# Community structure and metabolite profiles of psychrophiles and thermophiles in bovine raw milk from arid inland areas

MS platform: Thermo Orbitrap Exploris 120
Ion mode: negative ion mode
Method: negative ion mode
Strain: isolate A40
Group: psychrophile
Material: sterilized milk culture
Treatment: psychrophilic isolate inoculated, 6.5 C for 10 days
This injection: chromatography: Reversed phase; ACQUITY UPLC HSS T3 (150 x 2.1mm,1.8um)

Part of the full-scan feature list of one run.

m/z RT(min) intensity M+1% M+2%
191.947 5.32 2.2e4 - -
376.858 5.32 2.1e4 - -
617.111 5.32 2.1e4 - -
483.069 5.32 1.6e4 - -
378.054 5.32 1.5e4 - -
237.917 5.33 3.5e4 - -
179.990 5.33 2.6e4 - -
243.197 5.33 2.5e4 - -
907.174 5.33 2.5e4 - -
309.208 5.33 2.4e4 - -
201.907 5.33 2.0e4 - -
309.154 5.33 2.0e4 - -
497.030 5.33 1.7e4 - -
245.119 5.33 1.7e4 - -
625.242 5.33 1.7e5 45 28
135.895 5.33 1.4e5 - -
217.855 5.33 1.2e5 - -
328.170 5.33 8.2e4 - -
727.256 5.33 5.6e4 41 -
558.350 5.33 4.8e4 - -
395.107 5.33 4.8e4 - -
333.137 5.33 4.4e4 - -
350.126 5.33 4.0e4 - -
405.067 5.33 3.5e4 - -
537.989 5.33 3.2e4 54 -
379.129 5.33 3.2e4 - -
292.838 5.33 3.2e4 - -
533.007 5.33 2.9e4 - -
805.233 5.33 2.6e4 - -
166.999 5.33 2.6e4 - -
349.193 5.33 2.5e4 - -
379.270 5.33 2.3e4 - -
159.030 5.33 2.2e4 - -
553.202 5.33 2.0e4 - -
298.881 5.33 2.0e4 - -
226.066 5.33 1.6e4 - -
277.182 5.34 9.9e4 21 -
745.267 5.34 9.6e4 46 37
397.079 5.34 6.9e4 - -
214.860 5.34 6.5e4 - -
218.853 5.34 3.9e4 - -
703.220 5.34 3.8e4 - -
685.209 5.34 3.5e4 - -
323.108 5.34 3.4e4 - -
699.294 5.34 3.3e4 67 -
230.987 5.34 2.8e4 - -
355.189 5.34 2.6e4 - -
394.869 5.34 2.6e4 - -
235.122 5.34 2.4e4 - -
299.224 5.34 2.2e4 - -
312.096 5.34 1.7e4 - -
288.045 5.34 1.4e4 - -
429.198 5.34 1.3e4 - -
118.927 5.34 8.5e4 - -
475.037 5.34 3.9e4 - -
330.167 5.34 3.3e4 - -
181.015 5.34 2.7e4 - -
299.100 5.34 2.7e4 - -
356.020 5.34 2.5e4 - -
330.920 5.34 2.2e4 - -
147.030 5.34 1.6e4 - -
239.061 5.34 1.3e4 - -
315.895 5.35 8.3e4 - -
473.040 5.35 7.1e4 - -
397.027 5.35 4.1e4 - -
131.036 5.35 3.6e4 - -
183.031 5.35 2.4e4 - -
215.878 5.35 2.4e4 - -
219.124 5.35 2.3e4 - -
329.173 5.35 1.9e4 - -
309.994 5.35 1.8e4 - -
327.255 5.35 1.5e4 - -
319.049 5.35 6.7e4 - -
536.988 5.35 6.1e4 - -
324.165 5.35 2.7e4 - -
314.897 5.35 2.7e4 - -
477.163 5.35 2.5e4 - -
640.004 5.35 1.8e4 - -
141.020 5.35 1.6e4 - -
287.224 5.35 1.5e4 - -
394.019 5.35 1.2e4 - -
425.198 5.36 1.7e5 33 -
223.029 5.36 1.0e5 - -
275.042 5.36 8.3e4 - -
175.117 5.36 3.1e4 - -
164.072 5.36 1.9e4 - -
437.089 5.36 1.7e4 - -
476.037 5.36 1.6e4 - -
370.162 5.36 1.6e4 - -
298.248 5.36 1.5e4 - -
459.010 5.36 1.0e5 - -
129.056 5.36 1.0e5 - -
442.241 5.36 2.4e4 - -
211.099 5.36 1.9e4 - -
399.276 5.36 1.6e4 - -
402.930 5.36 1.4e4 - -
111.046 5.36 1.2e4 - -
114.935 5.37 1.6e5 - -
169.015 5.37 1.5e5 - -
594.966 5.37 8.1e4 - -
166.052 5.37 7.6e4 - -
381.175 5.37 4.7e4 - -
153.020 5.37 4.5e4 - -
301.000 5.37 3.7e4 - -
318.889 5.37 3.6e4 - -
291.198 5.37 2.5e4 - -
467.263 5.37 1.9e4 - -
271.121 5.37 1.9e4 - -
535.004 5.37 1.9e4 - -
210.989 5.37 1.7e4 - -
285.208 5.37 1.5e4 - -
586.084 5.37 1.5e4 - -
118.927 5.37 8.4e4 - -
474.040 5.37 2.4e4 - -
437.129 5.37 1.8e4 - -
161.936 5.37 1.2e4 - -
552.183 5.38 2.4e4 - -
139.004 5.38 1.6e4 - -
173.083 5.38 1.5e4 - -
477.021 5.38 1.0e5 - -
300.967 5.38 3.3e4 - -
459.046 5.38 2.9e4 - -
799.067 5.38 2.8e4 - -
275.169 5.38 1.7e4 - -
268.869 5.38 1.4e4 - -
159.980 5.38 1.4e4 - -
849.192 5.39 5.2e4 46 -
635.128 5.39 3.0e4 - -
451.214 5.39 2.6e4 - -
658.015 5.39 2.2e4 - -
469.259 5.39 2.1e4 - -
327.292 5.39 2.1e4 - -
735.055 5.39 1.8e4 - -
447.118 5.39 1.6e4 - -
828.579 5.39 1.5e4 - -
560.312 5.39 1.5e4 - -
562.985 5.39 1.4e4 - -
442.196 5.39 1.3e4 - -
101.934 5.39 1.4e5 - -
801.173 5.39 8.5e4 26 -
699.141 5.39 5.3e4 - -
283.193 5.39 3.3e4 - -
901.099 5.39 2.8e4 - -
334.052 5.39 2.1e4 - -
267.198 5.39 1.7e4 - -
299.045 5.39 1.4e4 - -
406.979 5.39 1.1e4 - -
315.059 5.40 2.4e4 - -
317.090 5.40 2.7e4 - -
971.187 5.40 1.9e4 - -
807.597 5.40 1.7e4 - -
105.020 5.40 1.5e4 - -
196.854 5.40 1.1e4 - -
443.209 5.41 3.8e4 - -
226.073 5.41 2.7e4 - -
437.198 5.41 2.3e4 - -
367.193 5.41 2.3e4 - -
144.916 5.41 1.8e4 - -
623.045 5.41 1.7e4 - -
356.173 5.41 1.4e4 - -
383.072 5.41 1.3e5 - -
478.022 5.41 4.1e4 - -
201.907 5.41 2.8e4 - -
640.004 5.41 1.9e4 - -
196.886 5.41 1.2e4 - -
440.243 5.42 6.5e4 - -
467.263 5.42 3.1e4 - -
363.066 5.42 2.1e4 - -
314.990 5.42 1.4e4 - -
137.987 5.42 1.4e4 - -
194.989 5.42 1.3e4 - -
504.057 5.42 1.2e4 - -
503.101 5.42 1.1e4 - -
118.927 5.42 8.4e4 - -
522.203 5.42 4.7e4 43 -
343.083 5.42 1.6e4 - -
466.030 5.42 1.5e4 - -
737.159 5.42 1.4e4 - -
257.213 5.42 1.4e4 - -
373.044 5.42 1.4e4 - -
177.904 5.43 5.8e4 - -
450.272 5.43 3.6e4 - -
442.241 5.43 2.3e4 - -
200.987 5.43 2.0e4 - -
115.041 5.43 1.9e4 - -
166.999 5.43 1.9e4 - -
183.989 5.43 1.9e4 - -
534.140 5.43 1.6e4 - -
175.050 5.43 1.5e4 - -
377.087 5.43 2.7e4 - -
461.009 5.43 2.6e4 - -
255.969 5.43 2.0e4 - -
171.067 5.43 1.8e4 - -
165.056 5.43 1.6e4 - -
464.107 5.43 1.5e4 - -
404.982 5.43 1.5e4 - -
856.666 5.43 1.5e4 - -
160.977 5.43 1.5e4 - -
288.046 5.43 1.4e4 - -
226.066 5.43 1.3e4 - -
